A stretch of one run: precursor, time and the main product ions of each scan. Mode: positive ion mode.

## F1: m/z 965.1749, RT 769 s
- 309.279 [9]
- 898.635 [4]
- 899.132 [4]
- 961.328 [3]
- 961.652 [6]
- 962.182 [4]
- 962.645 [9]
- 963.176 [4]
- 963.317 [6]
- 963.588 [4]
- 963.661 [10]
- 965.177 [100]

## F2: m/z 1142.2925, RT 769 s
- 309.276 [10]
- 311.301 [3]
- 1138.049 [3]
- 1138.418 [3]
- 1138.783 [4]
- 1139.269 [7]
- 1139.421 [3]
- 1139.794 [6]
- 1140.281 [8]
- 1140.433 [3]
- 1140.771 [9]
- 1142.290 [100]

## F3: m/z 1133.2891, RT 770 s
- 309.278 [10]
- 339.328 [3]
- 1129.288 [4]
- 1129.783 [6]
- 1130.070 [3]
- 1130.296 [4]
- 1130.411 [4]
- 1130.778 [6]
- 1131.292 [3]
- 1131.782 [6]
- 1133.286 [100]

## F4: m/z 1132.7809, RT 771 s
- 309.279 [17]
- 339.319 [4]
- 1128.781 [4]
- 1129.277 [11]
- 1129.401 [6]
- 1129.776 [6]
- 1130.304 [5]
- 1130.412 [4]
- 1130.771 [7]
- 1132.784 [100]

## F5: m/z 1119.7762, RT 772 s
- 309.282 [6]
- 310.278 [5]
- 311.294 [7]
- 1116.055 [6]
- 1116.760 [13]
- 1117.249 [5]
- 1117.759 [9]
- 1118.253 [16]
- 1119.776 [100]

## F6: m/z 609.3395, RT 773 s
- 173.986 [2]
- 606.686 [3]
- 607.323 [4]
- 609.340 [100]

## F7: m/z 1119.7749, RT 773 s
- 309.273 [8]
- 311.294 [5]
- 1115.758 [6]
- 1116.075 [4]
- 1116.322 [5]
- 1116.385 [7]
- 1116.780 [6]
- 1117.242 [5]
- 1117.397 [6]
- 1117.759 [16]
- 1118.256 [10]
- 1119.774 [100]

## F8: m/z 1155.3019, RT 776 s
- 133.084 [2]
- 309.278 [8]
- 310.284 [3]
- 339.325 [4]
- 1151.797 [3]
- 1152.083 [2]
- 1152.303 [2]
- 1152.784 [3]
- 1153.089 [1]
- 1153.297 [2]
- 1153.412 [2]
- 1153.766 [2]
- 1155.298 [100]

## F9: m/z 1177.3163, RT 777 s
- 283.267 [1]
- 309.278 [11]
- 339.325 [3]
- 340.329 [2]
- 1142.278 [2]
- 1173.327 [1]
- 1173.798 [2]
- 1174.330 [2]
- 1174.814 [2]
- 1175.317 [3]
- 1175.815 [4]
- 1177.310 [100]

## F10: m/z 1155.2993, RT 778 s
- 309.280 [8]
- 310.280 [2]
- 1151.810 [2]
- 1152.788 [2]
- 1153.089 [2]
- 1153.304 [2]
- 1153.420 [2]
- 1155.294 [100]

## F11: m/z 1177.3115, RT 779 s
- 283.263 [1]
- 309.279 [8]
- 311.295 [1]
- 339.324 [4]
- 1142.282 [2]
- 1174.313 [2]
- 1174.736 [1]
- 1174.809 [2]
- 1177.311 [100]

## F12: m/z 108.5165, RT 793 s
- 57.936 [100]
- 72.936 [18]
- 88.003 [41]
- 96.007 [20]
- 97.009 [74]
- 99.946 [68]
- 101.947 [76]
- 102.954 [29]
- 106.014 [24]

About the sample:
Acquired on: maXis
Study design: Food and beverage samples from Italy, including plants, insects, dairy and processed foods, were profiled by untargeted LC-MS/MS after ethanol-water extraction. The design is a survey of many food types, with no treatment groups.
Run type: blank
Method: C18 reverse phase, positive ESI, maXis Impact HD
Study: GFOP - Food - Italy - Italy plate2
Tags: food, Italy
